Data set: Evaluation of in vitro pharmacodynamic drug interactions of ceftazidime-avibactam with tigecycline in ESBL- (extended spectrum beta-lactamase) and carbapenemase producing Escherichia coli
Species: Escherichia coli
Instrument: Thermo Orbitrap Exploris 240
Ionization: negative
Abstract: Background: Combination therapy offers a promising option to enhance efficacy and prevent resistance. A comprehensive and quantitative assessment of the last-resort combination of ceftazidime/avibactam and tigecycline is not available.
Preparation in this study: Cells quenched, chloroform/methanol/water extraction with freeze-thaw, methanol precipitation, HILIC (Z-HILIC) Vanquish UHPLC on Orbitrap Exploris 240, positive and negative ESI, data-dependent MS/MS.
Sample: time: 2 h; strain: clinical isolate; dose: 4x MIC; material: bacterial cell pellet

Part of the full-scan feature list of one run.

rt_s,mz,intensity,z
549,388.9854,1.2e5,-
549,234.9761,1.2e5,-
549,860.0923,9.9e4,-
549,404.9988,7.4e4,-
549,531.0768,7.2e4,-
550,200.0543,9.4e5,-
550,614.0829,4.7e5,1
550,203.0288,2.7e5,-
550,436.0617,1.7e5,-
550,354.0587,1.5e5,-
550,518.0644,1.3e5,-
550,610.0693,1.2e5,-
550,272.0552,1.0e5,-
550,367.0711,9.2e4,-
550,186.0387,7.4e4,-
550,190.0521,3.4e5,-
550,121.0612,2.5e5,-
550,282.0574,2.2e5,-
550,369.0778,9.4e4,-
550,206.0388,9.3e4,-
550,466.0511,8.4e4,-
551,180.0232,1.1e5,-
552,140.9941,4.7e5,-
552,76.0316,2.9e5,-
552,317.9770,8.0e4,-
552,294.1795,1.1e5,-
553,74.0248,8.0e4,-
554,688.4922,1.2e5,-
554,203.0234,1.1e5,-
554,266.0745,9.6e4,-
554,328.1259,8.6e4,-
554,119.0172,6.4e5,-
554,352.2137,2.2e5,1
555,258.1825,8.9e4,-
555,253.1448,8.4e4,-
555,61.9884,1.9e6,-
555,179.0384,5.6e5,-
555,269.2125,1.5e5,-
555,303.0342,1.4e5,-
555,380.1243,9.0e4,-
